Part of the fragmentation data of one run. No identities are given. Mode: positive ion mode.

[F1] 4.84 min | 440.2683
```
{98.983, 49}
{155.010, 100}
{161.132, 7}
{173.023, 7}
{175.147, 6}
{201.160, 6}
{268.262, 10}
{299.256, 69}
{300.256, 10}
{357.283, 7}
```

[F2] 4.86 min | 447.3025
```
{133.099, 35}
{173.132, 38}
{187.148, 36}
{297.221, 56}
{315.232, 100}
{316.234, 32}
{333.242, 25}
{411.288, 76}
{412.292, 27}
{429.300, 82}
```

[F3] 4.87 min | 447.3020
```
{133.098, 30}
{159.116, 30}
{173.132, 39}
{185.131, 25}
{187.147, 49}
{279.210, 26}
{297.219, 51}
{315.231, 100}
{411.289, 68}
{429.300, 65}
```

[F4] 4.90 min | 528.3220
```
{149.132, 29}
{175.146, 31}
{177.127, 63}
{201.163, 82}
{215.179, 41}
{218.080, 32}
{236.091, 95}
{321.256, 34}
{339.269, 47}
{492.308, 100}
```

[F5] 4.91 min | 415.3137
```
{145.100, 31}
{147.116, 18}
{159.116, 21}
{161.132, 20}
{171.118, 17}
{173.134, 20}
{213.164, 37}
{227.179, 26}
{397.309, 100}
{398.314, 27}
```

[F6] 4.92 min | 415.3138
```
{145.099, 35}
{159.116, 31}
{173.131, 22}
{199.149, 20}
{213.165, 35}
{227.180, 28}
{254.201, 20}
{289.214, 18}
{397.311, 100}
{398.315, 26}
```

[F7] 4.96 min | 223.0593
```
{95.082, 25}
{101.951, 32}
{149.018, 18}
{169.035, 27}
{176.981, 20}
{191.004, 100}
{194.992, 20}
{207.033, 97}
{208.028, 18}
{209.008, 75}
```

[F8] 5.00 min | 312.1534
```
{103.053, 9}
{131.049, 15}
{141.069, 97}
{142.071, 11}
{169.064, 100}
{170.067, 15}
{197.059, 30}
{198.063, 8}
{199.075, 28}
{227.070, 35}
```

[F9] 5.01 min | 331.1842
```
{173.059, 20}
{191.106, 25}
{197.095, 24}
{215.106, 100}
{216.110, 14}
{225.127, 29}
{229.121, 17}
{243.137, 23}
{267.174, 28}
{285.185, 45}
```

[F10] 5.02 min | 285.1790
```
{154.074, 15}
{169.101, 18}
{173.058, 22}
{191.105, 12}
{197.096, 24}
{200.082, 33}
{211.113, 15}
{215.107, 100}
{216.112, 18}
{225.126, 24}
```

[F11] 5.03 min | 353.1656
```
{107.084, 19}
{133.096, 9}
{135.117, 10}
{145.098, 12}
{149.132, 18}
{173.133, 12}
{187.143, 11}
{261.226, 12}
{307.166, 100}
{308.174, 15}
```

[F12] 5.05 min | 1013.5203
```
{104.106, 4}
{184.072, 12}
{307.172, 3}
{313.273, 4}
{353.172, 100}
{354.172, 17}
{371.186, 6}
{394.199, 3}
{542.323, 4}
{683.352, 3}
```

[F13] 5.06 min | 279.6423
```
{104.106, 17}
{124.998, 39}
{136.930, 20}
{154.941, 17}
{172.954, 16}
{181.025, 18}
{184.072, 100}
{190.960, 21}
{198.965, 19}
{216.979, 29}
```

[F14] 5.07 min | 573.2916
```
{95.084, 2}
{98.982, 4}
{155.009, 14}
{173.021, 3}
{239.237, 4}
{261.039, 4}
{313.273, 100}
{314.277, 22}
{315.277, 2}
{335.072, 3}
```

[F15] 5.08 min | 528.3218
```
{201.163, 14}
{211.147, 14}
{215.179, 22}
{229.159, 16}
{236.091, 34}
{321.257, 24}
{339.268, 51}
{340.270, 14}
{492.311, 100}
{493.314, 31}
```

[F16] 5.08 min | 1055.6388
```
{321.260, 3}
{339.269, 9}
{340.273, 2}
{492.310, 100}
{493.314, 31}
{494.316, 5}
{510.320, 35}
{511.324, 10}
{528.331, 24}
{529.336, 9}
```

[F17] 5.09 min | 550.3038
```
{184.073, 10}
{321.255, 5}
{339.267, 9}
{492.308, 15}
{514.293, 7}
{522.291, 4}
{532.303, 100}
{533.303, 33}
{534.324, 7}
{548.260, 13}
```

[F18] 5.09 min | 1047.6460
```
{184.072, 100}
{185.078, 5}
{502.318, 3}
{520.340, 43}
{521.343, 11}
```

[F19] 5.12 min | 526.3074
```
{147.115, 18}
{201.164, 20}
{215.178, 32}
{229.159, 19}
{236.091, 52}
{321.258, 24}
{337.253, 21}
{339.267, 49}
{492.308, 100}
{493.314, 27}
```

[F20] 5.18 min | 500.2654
```
{159.117, 10}
{195.001, 13}
{203.181, 14}
{337.271, 31}
{361.275, 37}
{377.268, 10}
{439.219, 25}
{457.229, 100}
{458.231, 21}
{473.194, 26}
```

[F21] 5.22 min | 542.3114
```
{104.106, 27}
{146.981, 18}
{184.072, 13}
{337.273, 14}
{338.279, 4}
{473.198, 3}
{483.248, 100}
{484.250, 26}
{485.254, 5}
{502.331, 3}
```

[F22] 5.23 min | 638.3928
```
{104.103, 5}
{116.046, 7}
{134.058, 100}
{135.063, 9}
{152.069, 85}
{153.081, 8}
{184.074, 15}
{187.149, 8}
{469.324, 11}
{483.242, 8}
```

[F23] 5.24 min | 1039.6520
```
{104.105, 9}
{184.073, 20}
{502.329, 5}
{520.339, 100}
{521.342, 25}
{522.345, 4}
```

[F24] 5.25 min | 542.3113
```
{86.095, 4}
{104.106, 39}
{146.981, 21}
{184.073, 63}
{337.272, 15}
{338.278, 4}
{473.197, 3}
{483.248, 100}
{484.252, 26}
{485.254, 4}
```

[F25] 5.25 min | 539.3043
```
{104.105, 39}
{146.981, 18}
{184.073, 10}
{240.101, 5}
{337.204, 8}
{337.273, 18}
{473.197, 9}
{483.248, 100}
{484.251, 4}
{502.328, 12}
```

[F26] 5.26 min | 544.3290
```
{86.095, 3}
{104.106, 20}
{124.998, 5}
{146.981, 5}
{184.072, 100}
{185.075, 5}
{337.273, 3}
{483.247, 19}
{484.251, 5}
{526.328, 3}
```

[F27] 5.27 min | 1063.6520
```
{104.105, 31}
{184.073, 50}
{483.247, 10}
{520.339, 100}
{521.342, 26}
{526.329, 5}
{542.321, 18}
{543.326, 7}
{544.339, 95}
{545.343, 25}
```

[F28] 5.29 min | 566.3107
```
{86.095, 3}
{104.105, 39}
{124.998, 6}
{146.980, 16}
{184.072, 100}
{185.075, 4}
{361.270, 3}
{507.247, 74}
{508.250, 21}
{509.247, 3}
```

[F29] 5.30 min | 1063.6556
```
{104.105, 41}
{184.072, 64}
{483.248, 10}
{502.325, 10}
{520.339, 100}
{521.343, 21}
{542.318, 17}
{544.339, 94}
{545.338, 23}
{1063.668, 12}
```

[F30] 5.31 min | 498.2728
```
{144.080, 16}
{155.009, 22}
{173.017, 5}
{184.072, 27}
{185.071, 4}
{239.236, 5}
{313.273, 100}
{314.279, 9}
{326.265, 8}
{379.310, 6}
```

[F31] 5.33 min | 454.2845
```
{95.084, 9}
{98.983, 10}
{109.100, 6}
{155.009, 22}
{184.074, 5}
{239.235, 5}
{257.247, 13}
{282.278, 8}
{313.273, 100}
{314.276, 16}
```

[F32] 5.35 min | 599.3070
```
{98.983, 9}
{121.096, 6}
{155.009, 13}
{173.017, 5}
{261.032, 5}
{265.248, 9}
{335.076, 6}
{339.288, 100}
{340.287, 22}
{476.315, 6}
```

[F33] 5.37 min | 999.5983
```
{187.146, 69}
{191.179, 55}
{201.163, 71}
{203.178, 42}
{235.134, 63}
{391.297, 51}
{435.290, 60}
{437.303, 100}
{438.312, 37}
{481.295, 54}
```

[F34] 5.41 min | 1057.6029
```
{104.104, 79}
{173.082, 38}
{184.072, 100}
{437.296, 22}
{438.307, 28}
{459.255, 24}
{496.339, 32}
{497.354, 31}
{518.321, 92}
{520.338, 28}
```

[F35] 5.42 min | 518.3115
```
{86.095, 5}
{104.106, 15}
{146.981, 47}
{184.072, 100}
{185.076, 4}
{313.272, 54}
{314.276, 12}
{459.247, 26}
{460.256, 6}
{518.319, 9}
```

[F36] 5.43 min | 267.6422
```
{98.984, 14}
{104.106, 30}
{125.000, 38}
{136.927, 19}
{154.940, 23}
{172.949, 21}
{184.072, 100}
{190.963, 40}
{198.967, 35}
{216.978, 19}
```

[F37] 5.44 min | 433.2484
```
{95.083, 31}
{159.111, 25}
{165.089, 40}
{184.072, 38}
{255.209, 32}
{273.218, 27}
{331.224, 100}
{332.231, 35}
{355.230, 26}
{373.233, 53}
```

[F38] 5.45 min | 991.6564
```
{104.105, 3}
{184.072, 100}
{185.074, 9}
{459.245, 2}
{496.339, 44}
{497.340, 11}
{518.319, 4}
{519.329, 3}
{991.662, 4}
```

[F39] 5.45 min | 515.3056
```
{104.105, 16}
{137.042, 5}
{146.981, 65}
{184.074, 23}
{216.979, 10}
{240.099, 17}
{257.251, 11}
{313.273, 100}
{314.277, 9}
{459.246, 36}
```

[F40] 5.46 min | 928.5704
```
{146.981, 8}
{184.073, 30}
{313.271, 14}
{314.282, 7}
{459.253, 40}
{460.249, 9}
{496.268, 7}
{496.338, 13}
{518.320, 100}
{519.327, 21}
```

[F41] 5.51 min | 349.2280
```
{98.973, 100}
{107.085, 23}
{116.984, 20}
{134.995, 32}
{158.995, 22}
{176.028, 18}
{187.071, 30}
{190.994, 19}
{287.183, 18}
{293.135, 35}
```

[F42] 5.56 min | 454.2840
```
{98.983, 2}
{155.009, 5}
{173.020, 2}
{216.064, 2}
{239.236, 4}
{257.246, 3}
{282.279, 22}
{283.280, 4}
{313.273, 100}
{314.276, 20}
```

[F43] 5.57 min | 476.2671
```
{120.963, 13}
{165.089, 93}
{195.002, 24}
{313.274, 79}
{314.274, 15}
{353.269, 11}
{415.226, 19}
{433.232, 100}
{434.228, 34}
{449.190, 10}
```

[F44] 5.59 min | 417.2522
```
{107.084, 19}
{119.086, 24}
{121.100, 23}
{133.065, 15}
{215.964, 19}
{225.159, 19}
{282.141, 16}
{313.278, 19}
{315.225, 100}
{316.228, 33}
```

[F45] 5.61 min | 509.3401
```
{98.974, 58}
{192.109, 55}
{305.179, 35}
{307.158, 100}
{308.158, 30}
{323.189, 47}
{325.168, 35}
{347.189, 42}
{365.200, 65}
{425.221, 40}
```

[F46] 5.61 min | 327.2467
```
{81.067, 17}
{91.053, 53}
{93.068, 56}
{95.084, 100}
{105.068, 33}
{107.083, 44}
{109.100, 48}
{119.085, 19}
{121.100, 39}
{135.115, 16}
```

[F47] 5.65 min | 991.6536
```
{104.105, 8}
{184.072, 19}
{478.328, 5}
{496.339, 100}
{497.342, 25}
{498.344, 4}
```

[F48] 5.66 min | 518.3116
```
{104.106, 30}
{146.980, 19}
{184.072, 3}
{313.273, 24}
{314.277, 5}
{415.223, 3}
{459.248, 100}
{460.251, 21}
{461.253, 3}
{478.328, 3}
```

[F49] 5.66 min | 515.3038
```
{104.105, 42}
{146.981, 19}
{184.072, 6}
{216.979, 4}
{313.273, 27}
{415.221, 3}
{449.196, 4}
{459.248, 100}
{460.249, 4}
{478.329, 11}
```

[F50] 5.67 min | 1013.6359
```
{104.106, 34}
{184.073, 3}
{459.248, 38}
{460.251, 8}
{496.338, 7}
{510.352, 4}
{515.315, 2}
{518.320, 100}
{519.324, 23}
{520.326, 4}
```

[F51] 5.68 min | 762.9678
```
{104.106, 100}
{105.109, 6}
{184.073, 20}
{313.273, 10}
{459.247, 30}
{478.330, 17}
{496.339, 14}
{515.311, 8}
{518.319, 23}
{519.325, 6}
```

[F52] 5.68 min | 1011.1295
```
{104.105, 43}
{105.110, 3}
{184.072, 4}
{459.247, 38}
{460.252, 7}
{496.339, 9}
{510.354, 5}
{515.312, 3}
{518.320, 100}
{519.325, 17}
```

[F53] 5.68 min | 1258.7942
```
{104.106, 100}
{184.074, 24}
{459.251, 13}
{496.341, 71}
{497.343, 23}
{510.354, 18}
{518.322, 64}
{519.320, 14}
{1011.138, 8}
{1013.668, 10}
```

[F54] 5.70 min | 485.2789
```
{98.981, 7}
{109.100, 2}
{155.009, 13}
{173.021, 7}
{239.238, 5}
{247.057, 2}
{313.273, 100}
{314.277, 19}
{315.280, 2}
```

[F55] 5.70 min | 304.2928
```
{81.024, 5}
{91.020, 5}
{91.053, 63}
{92.057, 6}
{136.928, 5}
{190.962, 11}
{212.238, 100}
{213.241, 18}
{213.979, 4}
{228.978, 5}
```

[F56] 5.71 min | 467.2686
```
{98.983, 14}
{149.095, 100}
{150.098, 18}
{155.010, 28}
{175.111, 15}
{187.144, 9}
{189.125, 93}
{190.130, 14}
{203.141, 16}
{313.271, 18}
```

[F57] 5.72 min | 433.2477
```
{107.083, 9}
{133.101, 11}
{145.059, 14}
{147.117, 10}
{149.094, 13}
{184.072, 19}
{331.224, 27}
{355.218, 25}
{373.231, 28}
{433.253, 100}
```

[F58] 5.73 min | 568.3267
```
{104.105, 20}
{146.982, 18}
{181.092, 8}
{184.073, 100}
{228.979, 9}
{363.291, 18}
{509.266, 96}
{510.269, 36}
{511.260, 8}
{568.335, 11}
```

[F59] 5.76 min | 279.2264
```
{81.067, 17}
{91.052, 20}
{93.069, 28}
{95.084, 100}
{105.070, 17}
{107.084, 38}
{109.100, 46}
{121.100, 19}
{131.083, 30}
{135.117, 20}
```

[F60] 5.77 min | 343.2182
```
{95.083, 30}
{105.038, 31}
{107.055, 29}
{112.074, 52}
{116.964, 38}
{131.050, 100}
{143.083, 29}
{339.218, 34}
{341.194, 29}
```

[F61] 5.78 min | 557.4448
```
{119.085, 91}
{131.083, 63}
{145.100, 64}
{161.133, 87}
{175.148, 100}
{187.147, 58}
{317.240, 47}
{415.355, 46}
{487.370, 47}
{521.440, 87}
```

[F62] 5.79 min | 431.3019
```
{106.048, 24}
{116.032, 24}
{145.059, 100}
{184.071, 39}
{240.101, 68}
{251.235, 34}
{280.259, 36}
{331.223, 55}
{339.219, 63}
{355.225, 33}
```

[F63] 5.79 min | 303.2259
```
{91.052, 58}
{93.068, 24}
{95.088, 17}
{119.086, 32}
{133.100, 15}
{147.116, 27}
{184.073, 19}
{187.153, 16}
{212.237, 100}
{213.240, 16}
```

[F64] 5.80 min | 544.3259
```
{104.105, 13}
{124.998, 4}
{146.981, 24}
{184.072, 100}
{185.076, 6}
{258.114, 4}
{339.288, 20}
{340.290, 5}
{485.264, 6}
{486.269, 3}
```

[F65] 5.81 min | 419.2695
```
{125.000, 31}
{125.020, 19}
{165.089, 40}
{317.180, 63}
{335.190, 100}
{339.222, 40}
{353.200, 52}
{384.324, 53}
{401.360, 19}
{417.261, 20}
```

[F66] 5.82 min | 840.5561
```
{104.108, 9}
{146.982, 31}
{339.289, 19}
{419.277, 7}
{485.262, 69}
{486.264, 23}
{517.347, 12}
{544.337, 100}
{545.341, 41}
{546.346, 10}
```

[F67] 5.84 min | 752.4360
```
{162.022, 16}
{165.090, 32}
{179.048, 54}
{233.057, 13}
{245.059, 5}
{308.092, 100}
{309.092, 16}
{310.085, 7}
{427.360, 5}
{428.363, 5}
```

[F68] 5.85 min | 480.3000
```
{98.984, 4}
{109.097, 6}
{137.096, 8}
{144.078, 5}
{155.014, 5}
{165.090, 100}
{166.094, 16}
{308.295, 14}
{339.287, 45}
{340.295, 10}
```

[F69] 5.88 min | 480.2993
```
{109.101, 7}
{135.114, 5}
{155.010, 6}
{165.090, 100}
{166.094, 12}
{205.124, 5}
{308.292, 24}
{309.291, 7}
{339.290, 84}
{340.292, 27}
```

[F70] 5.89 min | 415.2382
```
{95.086, 9}
{133.098, 10}
{161.136, 9}
{165.091, 9}
{173.135, 8}
{271.210, 9}
{313.211, 83}
{337.205, 11}
{413.327, 12}
{415.241, 100}
```

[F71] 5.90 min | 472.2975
```
{134.058, 9}
{147.117, 3}
{160.039, 15}
{178.049, 40}
{179.051, 5}
{196.060, 100}
{197.061, 5}
{372.255, 6}
{454.293, 3}
{472.303, 14}
```

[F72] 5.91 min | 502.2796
```
{178.083, 7}
{195.005, 12}
{337.279, 7}
{339.289, 29}
{340.293, 8}
{441.228, 11}
{459.247, 100}
{460.256, 12}
{475.209, 9}
{500.381, 10}
```

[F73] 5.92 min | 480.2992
```
{121.100, 4}
{135.115, 4}
{155.010, 4}
{165.090, 17}
{173.019, 4}
{265.253, 4}
{308.294, 20}
{309.295, 6}
{339.289, 100}
{340.291, 17}
```

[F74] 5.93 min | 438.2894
```
{155.008, 6}
{266.282, 100}
{267.286, 15}
{268.289, 2}
{284.294, 14}
{285.295, 4}
{339.217, 2}
{364.272, 2}
{420.287, 3}
{438.294, 4}
```

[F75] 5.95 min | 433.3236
```
{135.115, 19}
{161.134, 18}
{175.144, 16}
{187.146, 15}
{189.164, 33}
{271.204, 16}
{283.241, 39}
{289.216, 100}
{290.219, 18}
{301.253, 36}
```

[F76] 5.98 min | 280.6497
```
{104.106, 81}
{112.990, 34}
{124.997, 39}
{136.931, 30}
{162.944, 28}
{172.949, 38}
{184.072, 100}
{190.963, 43}
{198.963, 25}
{216.979, 67}
```

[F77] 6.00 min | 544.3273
```
{104.105, 29}
{146.981, 21}
{184.073, 9}
{339.289, 16}
{340.291, 5}
{485.263, 100}
{486.265, 26}
{487.271, 4}
{504.345, 3}
{544.335, 11}
```

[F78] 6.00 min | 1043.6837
```
{104.106, 9}
{184.072, 20}
{504.345, 5}
{522.354, 100}
{523.358, 25}
{524.360, 4}
```

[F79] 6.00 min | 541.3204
```
{104.105, 40}
{144.079, 7}
{146.980, 17}
{184.072, 7}
{240.099, 4}
{339.289, 24}
{475.215, 5}
{485.264, 100}
{486.268, 6}
{504.344, 10}
```

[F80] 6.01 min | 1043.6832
```
{104.105, 12}
{184.073, 24}
{504.345, 6}
{522.354, 100}
{523.357, 25}
{524.361, 4}
```

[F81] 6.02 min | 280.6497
```
{104.106, 45}
{112.989, 20}
{125.000, 21}
{136.930, 26}
{154.940, 15}
{172.952, 30}
{184.073, 100}
{190.962, 39}
{198.968, 30}
{216.978, 41}
```

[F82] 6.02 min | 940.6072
```
{104.105, 22}
{485.263, 54}
{486.267, 13}
{522.351, 4}
{544.337, 100}
{545.340, 27}
{546.342, 5}
```

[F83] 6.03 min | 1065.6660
```
{104.105, 56}
{184.072, 7}
{485.263, 48}
{486.265, 11}
{522.352, 17}
{523.358, 4}
{536.370, 5}
{544.337, 100}
{545.338, 23}
{1065.682, 9}
```

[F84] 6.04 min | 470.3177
```
{85.026, 100}
{93.068, 32}
{98.983, 51}
{131.083, 43}
{143.083, 35}
{144.101, 41}
{145.100, 29}
{155.009, 87}
{189.162, 37}
{235.166, 38}
```

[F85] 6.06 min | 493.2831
```
{98.984, 18}
{104.106, 29}
{121.100, 7}
{124.996, 13}
{155.010, 39}
{184.073, 100}
{196.059, 9}
{313.276, 9}
{339.291, 34}
{340.292, 10}
```

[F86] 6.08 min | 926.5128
```
{260.162, 20}
{371.138, 85}
{419.274, 20}
{456.228, 32}
{484.223, 100}
{485.228, 39}
{533.284, 29}
{597.304, 50}
{598.305, 22}
{668.344, 38}
```

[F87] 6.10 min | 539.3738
```
{144.079, 100}
{145.083, 10}
{184.069, 8}
{236.238, 6}
{248.237, 13}
{249.240, 5}
{256.258, 5}
{348.285, 5}
{379.309, 21}
{380.320, 11}
```

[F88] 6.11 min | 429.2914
```
{145.099, 29}
{165.126, 25}
{185.131, 23}
{229.157, 31}
{267.175, 44}
{285.186, 34}
{315.231, 36}
{393.278, 43}
{411.290, 100}
{412.294, 26}
```

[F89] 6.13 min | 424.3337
```
{85.027, 82}
{95.084, 33}
{107.084, 51}
{111.079, 94}
{144.101, 83}
{145.100, 40}
{147.113, 52}
{161.131, 100}
{175.147, 53}
{219.171, 36}
```

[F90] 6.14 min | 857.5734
```
{159.112, 3}
{229.155, 3}
{297.222, 6}
{315.233, 26}
{316.240, 7}
{411.288, 15}
{412.298, 7}
{429.299, 100}
{430.305, 33}
{431.295, 4}
```

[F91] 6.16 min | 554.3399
```
{126.021, 14}
{135.117, 15}
{151.074, 100}
{175.110, 20}
{177.086, 15}
{184.069, 18}
{191.102, 25}
{205.124, 21}
{400.330, 9}
{513.250, 13}
```

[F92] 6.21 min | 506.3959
```
{86.096, 5}
{104.105, 96}
{105.109, 7}
{132.100, 23}
{177.123, 3}
{184.071, 15}
{185.131, 3}
{289.112, 3}
{503.363, 3}
{506.403, 100}
```

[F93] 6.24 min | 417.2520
```
{163.069, 61}
{177.088, 99}
{255.206, 83}
{313.214, 67}
{319.193, 89}
{337.205, 100}
{338.206, 83}
{355.221, 78}
{357.239, 83}
{415.247, 82}
```

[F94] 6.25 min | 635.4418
```
{243.088, 6}
{261.104, 5}
{319.190, 8}
{335.168, 5}
{337.204, 66}
{338.210, 12}
{339.192, 8}
{355.214, 100}
{356.219, 27}
{373.228, 8}
```

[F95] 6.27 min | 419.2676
```
{146.976, 17}
{177.086, 18}
{221.054, 21}
{337.202, 19}
{351.183, 22}
{357.238, 56}
{358.242, 17}
{359.253, 22}
{369.198, 19}
{417.258, 100}
```

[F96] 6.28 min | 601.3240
```
{98.982, 6}
{155.009, 18}
{163.058, 3}
{173.019, 3}
{261.035, 4}
{335.074, 2}
{339.226, 2}
{341.304, 100}
{342.308, 25}
{343.311, 5}
```

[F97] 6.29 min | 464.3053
```
{149.095, 7}
{151.101, 5}
{155.008, 16}
{165.098, 8}
{189.124, 5}
{292.299, 100}
{293.301, 24}
{310.314, 18}
{311.317, 11}
{390.274, 15}
```

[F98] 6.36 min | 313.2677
```
{91.052, 87}
{93.068, 45}
{95.083, 92}
{105.068, 100}
{107.085, 98}
{109.098, 38}
{119.083, 65}
{121.100, 69}
{133.099, 79}
{135.115, 56}
```

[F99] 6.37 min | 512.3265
```
{136.038, 29}
{149.131, 39}
{154.049, 39}
{161.132, 29}
{177.129, 43}
{184.072, 100}
{236.091, 63}
{323.272, 33}
{341.283, 49}
{494.324, 55}
```

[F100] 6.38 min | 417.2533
```
{177.093, 18}
{213.167, 11}
{315.229, 100}
{316.231, 22}
{339.229, 46}
{340.230, 19}
{357.240, 48}
{370.310, 59}
{371.311, 15}
{387.334, 18}
```

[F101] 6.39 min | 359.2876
```
{95.084, 44}
{107.083, 78}
{109.099, 50}
{121.101, 87}
{135.116, 95}
{147.117, 37}
{149.132, 100}
{161.131, 37}
{163.147, 49}
{189.164, 35}
```

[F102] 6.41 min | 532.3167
```
{154.049, 5}
{166.050, 6}
{242.118, 14}
{260.126, 8}
{264.088, 4}
{354.241, 41}
{355.247, 11}
{372.252, 100}
{373.256, 29}
{374.260, 5}
```

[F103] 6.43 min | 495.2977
```
{98.983, 31}
{104.105, 7}
{123.116, 4}
{155.009, 100}
{156.011, 5}
{165.091, 5}
{173.022, 9}
{184.071, 24}
{229.048, 6}
{454.381, 4}
```

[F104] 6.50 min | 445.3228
```
{95.086, 5}
{123.076, 5}
{149.092, 12}
{151.074, 100}
{152.080, 7}
{163.119, 7}
{165.090, 5}
{189.126, 5}
{191.106, 7}
{205.121, 10}
```

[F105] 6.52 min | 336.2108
```
{95.037, 6}
{95.086, 10}
{98.099, 7}
{108.044, 27}
{109.050, 7}
{110.061, 8}
{135.113, 7}
{136.037, 100}
{318.203, 37}
{336.214, 28}
```

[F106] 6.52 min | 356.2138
```
{105.068, 9}
{109.103, 9}
{131.049, 32}
{135.043, 100}
{136.047, 9}
{157.068, 7}
{160.088, 11}
{161.057, 8}
{175.080, 10}
{185.094, 11}
```

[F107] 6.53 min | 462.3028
```
{198.127, 56}
{210.127, 25}
{211.134, 44}
{266.191, 50}
{270.123, 51}
{279.197, 36}
{282.121, 26}
{334.253, 38}
{338.185, 100}
{406.246, 38}
```

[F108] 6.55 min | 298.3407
```
{123.075, 3}
{133.103, 5}
{145.101, 3}
{158.190, 16}
{159.193, 3}
{162.083, 3}
{184.203, 5}
{186.221, 32}
{278.259, 3}
{298.345, 100}
```

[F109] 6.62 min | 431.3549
```
{136.111, 37}
{148.111, 36}
{161.131, 50}
{192.101, 37}
{255.212, 39}
{273.220, 72}
{368.327, 34}
{370.346, 100}
{371.349, 31}
{414.334, 69}
```

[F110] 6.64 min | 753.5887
```
{149.131, 12}
{163.146, 11}
{177.163, 8}
{195.137, 14}
{249.184, 10}
{263.200, 8}
{323.272, 13}
{341.283, 17}
{359.294, 100}
{360.298, 25}
```

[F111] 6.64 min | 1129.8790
```
{195.137, 4}
{209.153, 3}
{249.184, 3}
{263.201, 3}
{323.273, 4}
{341.283, 13}
{342.287, 3}
{359.294, 100}
{360.297, 24}
{361.300, 3}
```

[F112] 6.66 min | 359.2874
```
{95.084, 37}
{107.084, 67}
{109.100, 58}
{121.100, 74}
{133.099, 31}
{135.115, 100}
{147.115, 28}
{149.131, 77}
{161.132, 25}
{163.147, 36}
```

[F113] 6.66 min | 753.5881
```
{135.116, 8}
{149.131, 12}
{163.147, 11}
{195.137, 12}
{249.184, 10}
{263.200, 9}
{323.273, 13}
{341.283, 17}
{359.294, 100}
{360.297, 28}
```

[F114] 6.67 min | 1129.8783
```
{177.163, 3}
{195.137, 4}
{209.153, 3}
{249.184, 3}
{263.200, 3}
{323.272, 5}
{341.283, 14}
{342.287, 3}
{359.293, 100}
{360.297, 24}
```

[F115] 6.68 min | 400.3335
```
{85.026, 55}
{95.084, 46}
{107.085, 70}
{109.100, 73}
{121.099, 75}
{135.115, 93}
{149.131, 100}
{163.146, 59}
{323.273, 48}
{359.294, 54}
```

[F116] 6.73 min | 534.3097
```
{104.105, 8}
{109.096, 3}
{131.000, 3}
{184.073, 18}
{205.063, 3}
{240.104, 3}
{341.232, 2}
{516.311, 5}
{532.305, 2}
{534.318, 100}
```

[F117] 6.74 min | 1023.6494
```
{323.274, 6}
{341.283, 16}
{342.287, 4}
{494.326, 100}
{495.329, 29}
{496.335, 5}
{512.336, 55}
{513.341, 16}
{514.337, 2}
```

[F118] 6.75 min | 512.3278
```
{121.099, 23}
{135.115, 32}
{149.131, 32}
{154.048, 28}
{177.126, 42}
{236.092, 58}
{323.272, 42}
{341.283, 56}
{494.326, 100}
{495.328, 34}
```

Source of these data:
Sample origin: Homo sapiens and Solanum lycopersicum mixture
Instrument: maXis
Sample: extract: 70/30 methanol/water, SPE Oasis HLB; material: mixture of human serum (NIST SRM 1950), human fecal extracts and tomato seedling extract; serum percent: 50
Dataset: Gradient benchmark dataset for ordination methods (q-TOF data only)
